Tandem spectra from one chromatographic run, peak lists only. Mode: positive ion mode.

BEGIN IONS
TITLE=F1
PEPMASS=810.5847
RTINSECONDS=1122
184.0083 100
185.0146 28
186.0375 10
524.4216 1
END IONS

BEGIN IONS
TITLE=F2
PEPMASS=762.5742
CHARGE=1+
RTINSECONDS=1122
124.9994 4
184.0727 100
185.0763 39
186.0771 35
187.0806 6
END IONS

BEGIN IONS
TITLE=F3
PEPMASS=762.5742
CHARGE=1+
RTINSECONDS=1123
184.0567 100
185.0394 43
186.0324 40
187.0398 8
END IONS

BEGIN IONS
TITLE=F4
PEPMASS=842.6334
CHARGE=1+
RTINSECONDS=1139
184.0096 5
502.5698 1
659.5383 15
783.5287 100
784.6509 73
810.6279 6
END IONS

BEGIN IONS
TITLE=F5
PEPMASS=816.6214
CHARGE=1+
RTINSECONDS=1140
184.0055 100
502.2864 3
503.4064 2
504.3378 6
505.4919 3
506.4328 3
526.4091 1
550.4466 13
663.7922 1
674.8495 11
675.6425 13
688.1041 1
757.4017 7
758.5917 14
773.6148 2
775.6794 1
798.6114 1
799.7017 4
END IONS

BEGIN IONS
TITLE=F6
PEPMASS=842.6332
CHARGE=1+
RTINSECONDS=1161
184.0042 11
544.3408 5
550.3706 2
659.5050 1
782.5816 4
783.6159 32
784.6251 100
812.7589 1
END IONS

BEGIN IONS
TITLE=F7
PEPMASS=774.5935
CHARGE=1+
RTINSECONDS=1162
184.0361 100
184.9950 31
186.0207 11
385.3207 2
390.2956 5
520.3938 2
650.5323 7
715.5639 4
756.7639 1
END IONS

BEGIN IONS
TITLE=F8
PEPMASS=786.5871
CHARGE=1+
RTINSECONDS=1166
183.9705 100
184.9595 26
185.9774 11
367.1199 1
743.3998 4
END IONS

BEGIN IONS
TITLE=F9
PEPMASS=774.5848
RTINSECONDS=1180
184.0327 100
185.0197 27
186.0405 11
385.2917 7
390.2921 25
464.3920 2
512.5025 1
650.5549 4
715.6428 3
731.6159 1
744.9863 3
756.6152 5
END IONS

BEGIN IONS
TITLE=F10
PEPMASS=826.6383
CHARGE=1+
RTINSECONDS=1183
184.0215 18
462.4058 10
463.3933 4
464.4296 9
520.4731 6
545.4596 5
546.4711 6
552.3451 4
629.6283 11
643.6030 6
765.6514 5
766.8267 7
767.5949 66
768.6985 32
769.5787 5
794.7855 21
808.5875 15
826.6332 100
END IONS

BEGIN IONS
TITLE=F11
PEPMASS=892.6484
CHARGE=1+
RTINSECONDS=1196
490.4073 3
554.5812 2
611.7184 1
761.7176 4
832.7941 3
833.7400 11
834.6907 100
874.7759 3
END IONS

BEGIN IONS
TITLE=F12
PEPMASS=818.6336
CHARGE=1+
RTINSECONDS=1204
183.9987 21
479.5472 1
504.6539 1
578.2063 2
677.5662 1
689.9658 3
690.7427 1
758.6578 3
759.6064 22
760.6292 100
761.3732 2
END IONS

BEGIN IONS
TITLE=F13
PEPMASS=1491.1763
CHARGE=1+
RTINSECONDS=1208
713.6299 2
731.6311 55
732.6228 7
745.6143 3
760.6138 79
761.5912 10
774.6343 9
775.6320 1
863.6951 2
884.6447 1
914.6200 2
943.6730 100
944.6221 16
1432.1691 1
END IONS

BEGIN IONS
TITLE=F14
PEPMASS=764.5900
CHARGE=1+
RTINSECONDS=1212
124.9994 4
184.0729 100
185.0764 44
186.0771 44
187.0808 11
188.0809 1
END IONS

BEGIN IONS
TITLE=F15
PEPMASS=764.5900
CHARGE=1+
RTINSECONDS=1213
184.0458 100
185.0574 50
186.0259 55
187.0209 12
187.9847 2
478.3381 1
498.4631 1
506.5667 1
507.4697 1
577.5424 1
623.6718 1
637.0820 2
705.5081 1
721.5656 2
764.5941 8
END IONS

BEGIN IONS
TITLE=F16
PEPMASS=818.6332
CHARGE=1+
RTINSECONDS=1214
184.0633 18
552.4489 2
635.6727 1
677.5258 2
689.9003 2
759.7693 10
760.6902 100
761.4413 1
END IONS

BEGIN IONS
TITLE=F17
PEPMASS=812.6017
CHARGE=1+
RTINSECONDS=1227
184.0745 100
185.0463 26
186.0215 11
525.5032 1
526.4837 1
END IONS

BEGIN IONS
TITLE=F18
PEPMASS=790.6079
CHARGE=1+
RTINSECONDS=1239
124.9994 3
127.0036 1
184.0729 100
185.0764 42
186.0772 43
187.0807 9
188.0815 2
790.6144 1
END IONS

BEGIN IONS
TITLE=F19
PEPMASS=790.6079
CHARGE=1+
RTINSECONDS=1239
183.9730 100
184.9723 47
185.9597 42
186.9773 12
188.0312 2
527.3664 1
731.5003 1
END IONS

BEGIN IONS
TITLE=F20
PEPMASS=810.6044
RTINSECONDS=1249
183.9826 100
184.9644 8
625.4683 1
626.5226 5
627.5895 6
749.5498 4
750.5436 33
751.5293 37
792.6278 11
END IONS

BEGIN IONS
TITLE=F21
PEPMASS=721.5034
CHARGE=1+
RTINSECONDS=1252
184.0232 100
185.0859 26
186.1553 15
280.3209 3
469.3936 2
479.4318 4
480.5694 4
549.5807 2
568.3702 2
575.6748 9
579.8156 3
580.6051 3
596.6975 3
597.6777 16
661.6260 2
663.7035 4
677.4719 1
703.6429 7
END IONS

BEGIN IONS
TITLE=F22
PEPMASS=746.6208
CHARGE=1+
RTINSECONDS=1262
184.0435 100
184.9917 12
504.4352 1
505.4086 2
603.6932 9
604.6570 67
605.5965 46
727.6996 6
728.6992 4
END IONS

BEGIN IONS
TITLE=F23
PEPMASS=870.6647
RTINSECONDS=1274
98.9116 5
120.9455 4
183.9317 4
184.0727 100
258.2747 5
276.9589 5
362.7884 5
388.0864 6
399.9496 4
615.3083 5
687.5621 6
701.0851 4
734.6385 6
811.5595 13
836.3084 5
836.8756 4
END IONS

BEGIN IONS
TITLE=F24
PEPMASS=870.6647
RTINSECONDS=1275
184.0797 5
490.4995 2
491.4683 2
574.4189 2
580.2652 2
769.4888 4
785.7623 2
810.8069 6
811.6313 35
812.6653 100
818.6611 2
824.6977 2
834.7345 2
835.5159 2
850.7163 2
851.6191 2
852.8738 4
853.6918 2
END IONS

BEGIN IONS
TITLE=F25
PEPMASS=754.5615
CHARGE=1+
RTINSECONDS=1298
294.3229 1
295.3248 2
361.2711 21
362.2754 25
363.2744 4
392.3096 100
393.2570 94
394.2426 14
735.5777 35
736.5800 11
END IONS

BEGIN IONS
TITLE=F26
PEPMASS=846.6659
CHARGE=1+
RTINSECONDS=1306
184.0025 23
283.2041 4
309.2841 3
526.3990 1
580.1326 1
786.5380 3
787.5640 25
788.5889 100
816.4311 3
828.6498 2
829.6519 2
END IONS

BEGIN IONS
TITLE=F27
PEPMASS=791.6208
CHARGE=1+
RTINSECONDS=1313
124.9995 4
184.0728 100
185.0763 32
186.0771 24
187.0805 3
END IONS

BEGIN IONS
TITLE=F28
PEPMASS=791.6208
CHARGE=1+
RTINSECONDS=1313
184.0314 100
185.0089 37
186.0072 23
187.0409 2
506.4362 1
667.6630 2
762.0317 4
762.6974 1
END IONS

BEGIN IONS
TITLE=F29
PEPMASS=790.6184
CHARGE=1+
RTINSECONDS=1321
183.9924 100
184.9969 27
185.9919 10
406.3567 2
525.4763 1
666.6718 12
731.6968 1
760.5611 6
772.6735 2
END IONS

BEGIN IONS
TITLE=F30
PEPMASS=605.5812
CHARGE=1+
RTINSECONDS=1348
299.1924 69
300.1879 3
345.3030 3
346.3010 58
569.6273 4
570.5276 70
586.6296 1
588.4717 100
END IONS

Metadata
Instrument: LTQ Velos ETD
Method: LC-MS/MS lipidomics positive mode
Run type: pooled QC
Study: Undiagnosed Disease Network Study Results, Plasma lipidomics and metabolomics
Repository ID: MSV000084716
